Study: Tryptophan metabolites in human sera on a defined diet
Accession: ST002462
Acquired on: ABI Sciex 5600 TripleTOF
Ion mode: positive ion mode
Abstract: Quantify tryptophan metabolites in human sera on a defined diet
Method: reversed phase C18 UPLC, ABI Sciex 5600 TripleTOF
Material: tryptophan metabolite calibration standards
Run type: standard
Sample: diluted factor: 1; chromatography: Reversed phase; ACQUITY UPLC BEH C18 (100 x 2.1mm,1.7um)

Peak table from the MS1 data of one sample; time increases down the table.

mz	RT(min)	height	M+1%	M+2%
86.067	3.64	1.4e2	-	-
102.063	3.64	8.9e1	-	-
95.980	3.64	7.9e1	-	-
73.070	3.64	5.6e1	-	-
213.947	3.68	2.4e2	-	-
239.117	3.68	2.1e2	-	-
155.098	3.68	2.0e2	-	-
157.101	3.68	1.7e2	-	-
196.934	3.68	1.7e2	-	-
273.200	3.68	1.4e2	-	-
127.985	3.68	1.4e2	-	-
158.171	3.68	1.3e2	-	-
355.117	3.68	1.3e2	-	-
170.100	3.68	1.0e2	-	-
188.112	3.68	9.5e1	-	-
165.082	3.68	8.1e1	-	-
122.093	3.68	7.0e1	-	-
99.089	3.68	6.6e1	-	-
167.161	3.68	4.8e1	-	-
53.847	3.72	1.0e2	-	-
108.971	3.72	1.0e2	-	-
100.120	3.72	4.6e1	-	-
125.108	3.76	2.2e2	-	-
135.008	3.76	2.0e2	-	-
116.939	3.76	1.9e2	-	-
128.044	3.76	1.7e2	-	-
102.021	3.76	1.7e2	-	-
186.004	3.76	1.4e2	-	-
144.080	3.76	1.4e2	-	-
139.054	3.76	1.4e2	-	-
229.243	3.76	1.4e2	-	-
105.080	3.76	1.3e2	-	-
160.979	3.76	1.3e2	-	-
115.097	3.76	1.3e2	-	-
195.197	3.76	1.3e2	-	-
95.057	3.76	1.3e2	-	-
301.925	3.76	1.2e2	-	-
109.038	3.76	1.1e2	-	-
132.114	3.76	1.0e2	-	-
137.976	3.76	9.1e1	-	-
132.016	3.76	8.9e1	-	-
186.136	3.76	7.1e1	-	-
157.112	3.76	4.8e1	-	-
197.933	3.80	9.1e1	-	-
235.970	3.80	7.9e1	-	-
135.939	3.80	7.1e1	-	-
56.015	3.80	4.3e1	-	-
156.083	3.84	1.1e2	-	-
109.075	3.84	7.0e1	-	-
77.045	3.84	3.3e1	-	-
74.943	3.87	7.8e1	-	-
159.129	3.87	5.1e1	-	-
143.096	3.91	1.7e2	-	-
383.342	3.91	1.4e2	-	-
147.965	3.91	1.4e2	-	-
120.093	3.91	1.2e2	-	-
104.963	3.91	1.1e2	-	-
74.065	3.91	9.8e1	-	-
290.891	3.91	8.2e1	-	-
173.979	3.91	7.9e1	-	-
130.020	3.91	5.5e1	-	-
413.321	3.95	7.3e1	-	-
161.111	3.95	6.0e1	-	-
143.005	3.95	5.3e1	-	-
131.942	3.95	4.7e1	-	-
209.964	3.99	9.3e1	-	-
186.131	3.99	4.6e1	-	-
197.103	4.03	8.8e1	-	-
151.091	4.03	5.9e1	-	-
175.057	4.03	4.9e1	-	-
202.131	4.07	1.9e2	-	-
102.100	4.07	1.6e2	-	-
135.093	4.07	1.6e2	-	-
189.147	4.07	1.5e2	-	-
153.143	4.07	1.4e2	-	-
199.130	4.07	1.4e2	-	-
121.112	4.07	1.4e2	-	-
230.917	4.07	1.3e2	-	-
239.188	4.07	1.3e2	-	-
155.123	4.07	1.1e2	-	-
169.115	4.07	1.0e2	-	-
227.166	4.07	7.6e1	-	-
139.976	4.07	6.4e1	-	-
85.035	4.10	6.3e1	-	-
150.142	4.10	6.2e1	-	-
180.086	4.10	4.5e1	-	-
384.349	4.14	2.2e2	-	-
354.364	4.14	1.8e2	-	-
187.979	4.14	1.6e2	-	-
158.134	4.14	1.5e2	-	-
171.165	4.14	1.1e2	-	-
135.007	4.14	1.1e2	-	-
207.197	4.14	9.8e1	-	-
177.076	4.14	9.6e1	-	-
184.118	4.14	9.2e1	-	-
129.966	4.14	7.7e1	-	-
97.110	4.14	5.0e1	-	-
56.053	4.18	1.0e2	-	-
163.130	4.18	7.1e1	-	-
185.979	4.22	6.0e1	-	-
84.003	4.26	1.9e2	-	-
70.996	4.26	1.3e2	-	-
245.918	4.30	2.2e2	-	-
182.101	4.30	2.2e2	-	-
115.951	4.30	1.5e2	-	-
163.094	4.30	1.3e2	-	-
81.076	4.30	1.3e2	-	-
140.976	4.30	1.2e2	-	-
114.066	4.30	9.9e1	-	-
127.088	4.30	6.8e1	-	-
125.072	4.30	6.7e1	-	-
160.115	4.30	6.3e1	-	-
258.128	4.33	1.4e2	-	-
195.142	4.33	1.3e2	-	-
234.118	4.33	1.0e2	-	-
68.998	4.33	9.1e1	-	-
183.122	4.33	9.0e1	-	-
224.096	4.33	9.0e1	-	-
193.938	4.33	8.4e1	-	-
223.193	4.33	6.9e1	-	-
136.125	4.33	6.3e1	-	-
122.092	4.33	5.7e1	-	-
202.128	4.37	2.2e2	-	-
212.905	4.37	1.7e2	-	-
181.954	4.37	1.6e2	-	-
100.119	4.37	1.6e2	-	-
211.168	4.37	1.1e2	-	-
177.183	4.37	1.0e2	-	-
275.923	4.41	1.9e2	-	-
209.961	4.41	1.2e2	-	-
152.085	4.41	9.3e1	-	-
219.922	4.41	8.8e1	-	-
144.972	4.41	7.5e1	-	-
260.967	4.41	7.4e1	-	-
253.211	4.41	7.3e1	-	-
464.502	4.41	6.7e1	-	-
219.091	4.41	5.9e1	-	-
230.919	4.45	8.4e1	-	-
217.182	4.45	7.6e1	-	-
165.108	4.45	7.5e1	-	-
188.080	4.45	6.5e1	-	-
185.138	4.45	5.6e1	-	-
197.928	4.53	7.6e1	-	-
145.049	4.53	5.4e1	-	-
210.959	4.56	1.0e2	-	-
167.972	4.56	8.0e1	-	-
227.166	4.56	7.4e1	-	-
213.914	4.60	6.8e1	-	-
167.125	4.60	6.4e1	-	-
112.057	4.60	4.3e1	-	-
155.097	4.64	2.2e2	-	-
261.160	4.64	2.2e2	-	-
191.957	4.64	2.0e2	-	-
187.980	4.64	1.7e2	-	-
153.107	4.64	1.6e2	-	-
193.143	4.64	1.6e2	-	-
162.988	4.64	1.6e2	-	-
297.293	4.64	1.5e2	-	-
112.087	4.64	1.5e2	-	-
128.081	4.64	1.4e2	-	-
259.922	4.64	1.3e2	-	-
201.030	4.64	1.3e2	-	-
132.000	4.64	1.2e2	-	-
181.001	4.64	1.0e2	-	-
179.127	4.64	1.0e2	-	-
131.942	4.64	1.0e2	-	-
234.889	4.64	1.0e2	-	-
111.128	4.64	9.9e1	-	-
283.210	4.64	9.8e1	-	-
237.968	4.64	9.5e1	-	-
367.347	4.64	9.4e1	-	-
109.077	4.64	8.4e1	-	-
145.113	4.64	8.2e1	-	-
174.002	4.64	7.3e1	-	-
327.120	4.64	7.0e1	-	-
109.038	4.64	6.8e1	-	-
160.149	4.64	6.2e1	-	-
279.191	4.64	6.0e1	-	-
123.973	4.64	4.3e1	-	-
383.341	4.68	1.5e2	-	-
215.995	4.68	1.5e2	-	-
225.283	4.68	1.4e2	-	-
213.134	4.68	1.3e2	-	-
113.070	4.68	8.3e1	-	-
143.950	4.68	8.2e1	-	-
135.940	4.68	7.3e1	-	-
56.945	4.68	3.6e1	-	-
118.951	4.72	1.9e2	-	-
142.100	4.72	1.1e2	-	-
84.952	4.72	9.1e1	-	-
155.122	4.72	9.0e1	-	-
161.113	4.72	6.3e1	-	-
85.001	4.76	8.0e1	-	-
72.086	4.76	6.6e1	-	-
151.128	4.76	6.0e1	-	-
351.349	4.79	2.2e2	-	-
354.364	4.79	2.1e2	-	-
116.986	4.79	2.0e2	-	-
245.885	4.79	1.9e2	-	-
358.247	4.79	1.9e2	-	-
